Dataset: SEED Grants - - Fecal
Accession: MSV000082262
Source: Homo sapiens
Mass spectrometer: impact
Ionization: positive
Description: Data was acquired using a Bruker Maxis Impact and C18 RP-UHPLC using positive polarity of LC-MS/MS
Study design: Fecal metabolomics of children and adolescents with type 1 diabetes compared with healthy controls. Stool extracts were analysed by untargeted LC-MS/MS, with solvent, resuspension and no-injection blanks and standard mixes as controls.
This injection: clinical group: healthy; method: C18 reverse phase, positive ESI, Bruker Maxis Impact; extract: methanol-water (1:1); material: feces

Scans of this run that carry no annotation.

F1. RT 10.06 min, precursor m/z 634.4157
{"x": [90.9747,158.9607,226.9464,362.9199,631.3988,631.6510,631.9005,632.1533,632.4034,634.4141], "y": [10,33,74,8,32,33,23,18,8,100]}

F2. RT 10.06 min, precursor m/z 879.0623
{"x": [844.5659,845.0677,845.5693,846.0710,846.5731], "y": [100,82,44,21,7]}

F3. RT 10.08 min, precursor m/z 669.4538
{"x": [90.9737,158.9603,226.9455,665.9414,666.1963,666.4407,667.4411,667.7595,667.9204,669.4526], "y": [2,4,7,1,3,2,2,2,8,100]}

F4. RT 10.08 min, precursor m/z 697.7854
{"x": [158.9613,226.9473,669.4614,673.7637,678.9315,679.1817,679.4245,679.6807,695.2170,697.7856], "y": [7,26,5,4,6,13,7,6,5,100]}

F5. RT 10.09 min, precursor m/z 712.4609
{"x": [216.9160,226.9452,414.2876,679.4329,692.1135,692.4436,692.7686,709.4711,709.7189,712.4626], "y": [4,5,8,3,8,9,7,4,5,100]}

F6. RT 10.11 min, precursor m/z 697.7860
{"x": [158.9612,226.9474,669.4510,677.7637,678.1090,678.9255,679.1810,679.4343,695.4615,697.7882], "y": [8,24,7,6,6,11,7,7,7,100]}

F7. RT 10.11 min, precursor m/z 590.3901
{"x": [184.8857,216.9169,226.9464,252.8698,570.7092,571.0383,587.5322,587.6274,588.5371,590.3888], "y": [3,3,4,4,7,6,5,4,5,100]}

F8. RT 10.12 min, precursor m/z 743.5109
{"x": [226.9466,265.9554,438.2793,447.2847,467.3017,496.3189,505.3249,737.4909,741.4739,741.8044], "y": [100,52,95,84,67,90,51,65,94,72]}

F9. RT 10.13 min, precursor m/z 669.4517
{"x": [158.9604,226.9462,265.9560,665.9416,666.1968,666.4482,667.4319,667.7669,667.9202,669.4521], "y": [2,6,1,1,1,2,1,1,6,100]}

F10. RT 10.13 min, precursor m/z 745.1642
{"x": [226.9474,380.2393,389.2412,409.2602,438.2786,447.2837,467.2979,496.3225,737.4914,745.1642], "y": [2,2,2,3,3,2,2,3,2,100]}

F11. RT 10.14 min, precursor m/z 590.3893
{"x": [117.0882,226.9467,252.8705,389.2450,447.2819,505.3218,587.5352,587.6263,588.5374,590.3890], "y": [1,1,2,1,1,1,2,2,1,100]}

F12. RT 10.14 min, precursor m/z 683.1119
{"x": [226.9454,663.0925,668.1666,668.4291,668.6711,679.4245,679.4747,679.6771,681.4425,683.1114], "y": [7,7,5,5,4,5,4,7,7,100]}

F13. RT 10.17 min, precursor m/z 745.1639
{"x": [380.2394,409.2594,438.2799,447.2862,467.2996,496.3172,525.3371,525.8425,737.4878,745.1641], "y": [2,2,2,2,3,2,2,2,2,100]}

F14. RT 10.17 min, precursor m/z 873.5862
{"x": [117.0885,175.1294,226.9454,389.2451,447.2822,505.3248,621.4009,679.4480,737.4839,873.5839], "y": [2,1,2,2,2,1,1,1,1,100]}

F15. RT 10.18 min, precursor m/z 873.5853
{"x": [117.0884,226.9462,389.2466,447.2840,505.3224,563.3635,621.4055,679.4454,737.4880,873.5853], "y": [1,2,1,1,2,2,1,2,1,100]}

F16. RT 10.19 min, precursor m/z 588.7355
{"x": [313.1935,331.2020,389.2419,409.2598,438.2799,447.2825,467.2982,505.3240,563.3621,564.3694], "y": [39,45,73,49,52,100,33,92,76,28]}

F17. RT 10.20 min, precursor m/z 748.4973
{"x": [744.8294,745.1640,745.4985,745.8331,746.1602,746.4870,746.8211,748.4973], "y": [63,100,72,39,21,16,9,13]}

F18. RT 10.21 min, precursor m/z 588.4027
{"x": [313.1884,331.2039,380.2390,389.2429,447.2814,467.2960,496.3194,505.3254,563.3641,564.3724], "y": [43,31,47,67,97,31,33,100,55,33]}

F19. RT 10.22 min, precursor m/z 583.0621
{"x": [226.9457,313.1918,351.2176,380.2359,389.2460,409.2599,438.2811,447.2807,467.3014,505.3255], "y": [43,48,46,59,89,66,84,100,45,57]}

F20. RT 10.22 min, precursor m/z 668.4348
{"x": [158.9609,226.9467,648.0851,648.4170,648.7474,665.9449,666.1957,666.4419,666.6953,668.4362], "y": [12,29,5,10,4,11,13,14,6,100]}

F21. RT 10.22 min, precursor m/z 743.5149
{"x": [226.9461,380.2382,409.2592,438.2802,467.2988,737.4839,740.8036,741.1429,741.4759,741.8136], "y": [36,42,44,63,54,40,90,100,83,47]}

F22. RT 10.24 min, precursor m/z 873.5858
{"x": [186.1207,389.2440,447.2848,505.3249,563.3656,621.4051,679.4448,737.4841,795.5248,873.5851], "y": [1,1,1,1,1,1,1,1,1,100]}

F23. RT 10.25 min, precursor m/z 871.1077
{"x": [117.0889,226.9476,389.2434,447.2824,505.3220,563.3619,621.4046,679.4462,737.4883,795.5249], "y": [78,67,93,100,94,87,96,93,93,69]}

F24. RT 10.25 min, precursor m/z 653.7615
{"x": [90.9746,226.9464,337.0965,633.3993,633.7454,651.4323,651.6826,651.9321,652.1786,653.7615], "y": [6,18,22,8,8,26,56,32,19,100]}

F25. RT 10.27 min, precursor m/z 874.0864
{"x": [117.0885,389.2442,447.2838,505.3235,563.3655,621.4052,679.4457,737.4865,872.5754,874.0863], "y": [1,1,1,1,1,2,1,1,2,100]}

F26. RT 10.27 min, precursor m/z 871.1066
{"x": [117.0878,175.1292,226.9459,389.2453,447.2821,505.3214,563.3637,621.4039,679.4437,737.4846], "y": [63,63,89,61,95,98,100,98,88,78]}

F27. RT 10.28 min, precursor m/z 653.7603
{"x": [226.9476,243.9340,337.0970,633.7407,635.4028,651.4321,651.6825,651.9369,652.1821,653.7610], "y": [17,6,30,10,7,42,59,52,30,100]}

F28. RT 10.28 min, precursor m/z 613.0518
{"x": [158.9623,590.0535,590.3879,590.7231,591.0553,591.3928,609.4025,609.7366,610.0706,610.3978], "y": [5,100,90,56,25,9,5,16,11,6]}

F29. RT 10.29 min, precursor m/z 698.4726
{"x": [158.9602,226.9468,362.9180,682.4285,682.6852,682.9270,695.4609,695.7169,696.7813,698.4724], "y": [4,15,2,1,3,2,2,1,6,100]}

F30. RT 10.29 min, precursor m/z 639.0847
{"x": [158.9637,226.9475,265.9569,590.3900,590.7216,619.0649,635.6609,636.9224,637.1694,639.0862], "y": [6,9,8,12,9,7,7,7,8,100]}

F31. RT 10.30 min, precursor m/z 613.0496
{"x": [590.0532,590.3878,590.7235,591.0575,591.3952,609.4037,609.7364,610.0724,610.4051,610.7383], "y": [86,100,66,20,6,12,62,37,22,5]}

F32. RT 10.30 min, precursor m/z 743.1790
{"x": [409.2591,438.2780,467.2956,496.3216,525.3394,717.1355,717.4668,740.8060,741.1418,741.4734], "y": [33,36,42,31,29,56,33,84,100,97]}

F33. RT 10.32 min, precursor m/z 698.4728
{"x": [158.9612,226.9462,682.4360,682.6789,682.9363,683.1882,695.4521,696.4489,696.7786,698.4730], "y": [2,8,2,2,2,1,1,2,7,100]}

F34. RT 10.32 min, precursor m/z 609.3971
{"x": [129.9850,158.9600,200.9466,226.9473,590.0526,590.3861,590.7245,591.0521,606.4091,609.4008], "y": [3,3,5,3,27,25,13,3,3,100]}

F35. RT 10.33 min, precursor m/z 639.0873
{"x": [90.9734,129.9848,226.9462,265.9578,590.3926,635.4185,635.6559,637.1794,637.4221,639.0853], "y": [5,6,10,8,5,8,10,7,6,100]}

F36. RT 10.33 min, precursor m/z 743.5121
{"x": [409.2565,438.2788,467.3012,496.3200,717.1334,717.4653,717.8035,740.8060,741.1436,741.4750], "y": [52,47,44,45,48,64,39,55,68,100]}

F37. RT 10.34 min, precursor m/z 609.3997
{"x": [200.9471,226.9482,447.2858,505.3174,563.3630,590.0560,590.3865,590.7211,591.0593,609.4000], "y": [2,2,1,1,1,6,4,2,1,100]}

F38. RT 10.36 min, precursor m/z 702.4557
{"x": [158.9607,226.9470,682.4354,698.4709,698.9739,699.4007,699.4750,699.9764,700.4812,702.4586], "y": [3,16,3,11,100,3,63,23,8,27]}

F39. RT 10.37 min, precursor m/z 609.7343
{"x": [117.0886,380.2381,389.2430,438.2796,447.2813,505.3212,563.3680,590.0505,590.3903,609.7344], "y": [1,1,1,1,2,1,1,1,2,100]}

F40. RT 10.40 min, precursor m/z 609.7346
{"x": [117.0886,331.2024,380.2345,389.2422,438.2778,447.2821,467.2990,505.3250,563.3649,609.7344], "y": [1,1,1,1,1,2,1,1,1,100]}

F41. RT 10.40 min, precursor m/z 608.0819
{"x": [129.9847,226.9468,265.9551,389.2426,409.2553,438.2778,447.2852,467.2987,505.3246,563.3612], "y": [43,44,47,81,49,59,100,47,78,73]}

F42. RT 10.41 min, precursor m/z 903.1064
{"x": [226.9459,362.9181,430.9057,447.2838,563.3641,621.4015,679.4459,737.4819,901.5959,903.1057], "y": [3,1,1,1,1,1,1,1,4,100]}

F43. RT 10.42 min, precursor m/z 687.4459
{"x": [216.9157,226.9463,609.7332,667.4283,667.7646,671.4243,671.9269,683.9479,685.9282,687.4477], "y": [4,7,5,10,11,11,8,5,6,100]}

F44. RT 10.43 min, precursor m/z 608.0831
{"x": [313.1950,380.2386,389.2419,409.2581,438.2777,447.2831,467.3008,467.8006,505.3226,563.3633], "y": [46,40,81,43,53,100,49,35,86,70]}

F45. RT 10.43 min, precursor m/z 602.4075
{"x": [117.0876,351.2170,380.2412,389.2428,409.2590,438.2780,447.2836,467.2990,496.3239,505.3212], "y": [57,57,68,89,100,91,93,60,54,57]}

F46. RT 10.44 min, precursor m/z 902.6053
{"x": [117.0878,226.9460,389.2411,447.2821,563.3641,621.4045,679.4465,737.4858,795.5226,902.6046], "y": [1,2,1,1,1,2,1,1,1,100]}

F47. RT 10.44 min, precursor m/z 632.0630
{"x": [90.9752,158.9601,226.9465,608.7272,609.4002,609.7347,610.0688,610.4048,610.7392], "y": [3,9,18,3,84,100,59,27,7]}

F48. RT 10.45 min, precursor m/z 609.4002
{"x": [389.2431,409.2585,438.2791,447.2828,467.2979,505.3237,563.3634,609.4003], "y": [1,1,1,1,1,1,1,100]}

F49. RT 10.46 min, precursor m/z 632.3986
{"x": [158.9604,226.9468,609.0626,609.4006,609.7345,610.0693,610.4025,610.7380], "y": [9,16,3,92,100,63,29,13]}

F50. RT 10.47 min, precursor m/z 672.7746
{"x": [226.9473,265.9559,652.7527,653.0931,653.4237,660.6630,670.4242,670.6865,670.9399,672.7723], "y": [14,14,12,10,6,6,6,9,6,100]}

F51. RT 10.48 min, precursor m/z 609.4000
{"x": [389.2416,409.2576,447.2834,505.3225,563.3625,609.3998], "y": [1,1,1,1,1,100]}

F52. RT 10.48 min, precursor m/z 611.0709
{"x": [609.4000], "y": [100]}

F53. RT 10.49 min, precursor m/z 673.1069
{"x": [129.9855,226.9470,265.9560,652.7522,653.0861,660.6724,670.6813,671.1911,671.4244,673.1086], "y": [6,10,11,8,5,6,7,5,22,100]}

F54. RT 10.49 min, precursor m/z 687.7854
{"x": [158.9602,216.9184,226.9462,609.4019,609.7302,671.6688,685.4377,685.9341,686.1892,687.7817], "y": [12,11,15,11,11,20,14,15,28,100]}

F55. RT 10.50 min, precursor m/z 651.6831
{"x": [226.9463,337.0992,609.4016,609.7332,610.0734,649.4108,649.6658,649.9147,650.1666,651.6790], "y": [15,34,63,60,32,44,56,40,23,100]}

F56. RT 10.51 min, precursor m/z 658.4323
{"x": [226.9473,609.4000,609.7343,610.0698,610.4069,638.0853,638.4124,656.6586,656.9133,658.4315], "y": [7,17,42,35,11,6,11,9,7,100]}

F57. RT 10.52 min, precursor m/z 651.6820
{"x": [226.9466,337.0984,609.3992,609.7339,610.0687,649.4131,649.6626,649.9127,650.1666,651.6843], "y": [25,37,63,54,22,77,68,58,33,100]}

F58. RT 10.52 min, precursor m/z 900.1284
{"x": [117.0881,226.9464,447.2791,505.3223,563.3646,621.4071,679.4447,737.4893,795.5262,853.5683], "y": [53,100,67,61,77,97,85,97,55,58]}

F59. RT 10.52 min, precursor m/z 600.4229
{"x": [117.0890,158.9617,226.9461,380.2383,389.2437,409.2581,438.2780,447.2815,467.2997,496.3196], "y": [69,57,81,84,98,90,71,100,68,56]}

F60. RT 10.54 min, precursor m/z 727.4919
{"x": [173.1498,216.9179,226.9470,707.9507,708.1954,708.4502,708.6966,725.4717,725.8096,727.4927], "y": [2,1,2,1,2,1,2,2,2,100]}
